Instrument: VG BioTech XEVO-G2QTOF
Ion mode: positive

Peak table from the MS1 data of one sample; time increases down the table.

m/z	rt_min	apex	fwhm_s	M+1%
546.213	5.59	6.0e2	2	-
525.267	5.60	5.8e2	2	-
361.093	5.60	5.4e2	2	-
627.171	5.61	5.1e2	1	-
673.207	5.61	1.4e3	1	-
547.204	5.61	4.9e2	1	-
625.246	5.62	5.2e2	1	-
673.215	5.62	1.0e3	1	-
676.219	5.62	7.9e2	1	-
565.216	5.62	8.6e2	1	-
465.191	5.62	4.7e2	2	-
510.179	5.63	9.3e2	0	-
626.152	5.63	5.9e2	1	-
209.117	5.63	4.6e2	2	-
661.389	5.63	4.4e2	1	-
626.163	5.63	8.1e2	1	-
620.291	5.63	7.9e2	2	-
510.186	5.64	1.0e3	1	46
158.961	5.64	6.7e2	5	-
579.190	5.64	7.4e2	3	-
648.285	5.64	4.5e2	0	-
656.219	5.64	4.3e2	1	26
628.251	5.64	4.2e2	1	-
529.199	5.64	4.3e2	1	-
967.371	5.64	6.8e2	1	-
967.618	5.64	6.4e2	1	43
1291.141	5.64	4.2e2	1	-
565.208	5.65	5.0e2	3	-
589.280	5.65	9.7e2	1	-
676.242	5.65	6.3e2	1	-
646.253	5.65	5.8e2	1	-
967.632	5.66	1.2e3	1	-
967.862	5.66	9.7e2	1	13
625.157	5.66	1.0e3	1	-
158.003	5.66	5.2e2	4	-
967.113	5.67	5.1e2	1	-
491.164	5.67	1.1e3	1	-
111.020	5.67	8.3e2	5	-
968.128	5.67	1.0e3	1	15
648.280	5.67	9.4e2	3	-
1291.490	5.67	5.8e2	0	-
967.132	5.67	4.7e2	1	-
110.020	5.67	4.2e2	1	-
1295.149	5.67	4.1e2	1	-
967.373	5.67	8.6e2	1	114
625.164	5.67	8.2e2	2	-
1291.511	5.68	5.0e2	2	-
481.185	5.68	7.5e2	1	-
621.163	5.68	6.0e2	1	-
512.189	5.69	6.1e2	1	-
465.184	5.69	6.8e2	1	-
674.245	5.69	5.3e2	1	-
620.293	5.69	7.1e2	4	-
312.571	5.69	6.5e2	4	-
1035.385	5.69	4.8e2	1	-
647.263	5.69	4.5e2	1	-
311.571	5.70	6.5e2	2	-
1035.357	5.70	4.6e2	1	-
566.153	5.70	7.0e2	4	-
638.306	5.70	5.0e2	1	-
674.210	5.70	4.7e2	1	32
646.286	5.70	7.8e2	1	-
550.212	5.70	5.9e2	4	-
545.231	5.70	4.9e2	1	-
647.276	5.70	4.1e2	1	-
300.654	5.70	4.2e2	1	-
619.314	5.70	6.4e2	3	-
464.174	5.70	5.8e2	2	-
455.280	5.70	4.4e2	1	-
1036.388	5.70	4.2e2	2	-
1035.365	5.71	1.1e3	3	-
1054.384	5.71	9.7e2	1	-
512.197	5.71	9.7e2	1	-
464.180	5.71	7.1e2	3	-
481.187	5.71	1.3e3	3	-
549.206	5.71	8.3e2	1	-
333.085	5.71	7.3e2	3	-
1290.525	5.71	5.9e2	1	-
572.249	5.71	8.0e2	4	27
311.574	5.71	6.7e2	1	-
566.143	5.71	5.3e2	1	-
545.231	5.71	4.5e2	1	-
279.649	5.71	4.3e2	2	-
465.181	5.71	9.2e2	2	-
493.179	5.71	7.7e2	2	-
1036.364	5.71	5.7e2	3	-
447.178	5.71	6.5e2	2	-
588.273	5.71	5.6e2	2	-
595.185	5.72	4.9e2	3	-
504.214	5.74	1.2e3	4	-
548.212	5.74	4.2e2	2	-
231.052	5.74	4.2e2	2	-
643.382	5.75	7.3e2	3	-
661.411	5.75	4.4e2	1	-
927.455	5.75	4.2e2	2	-
463.171	5.75	5.3e2	1	-
505.217	5.75	4.6e2	2	-
606.237	5.76	9.5e2	2	-
528.206	5.76	9.0e2	1	-
483.229	5.76	6.1e2	1	-
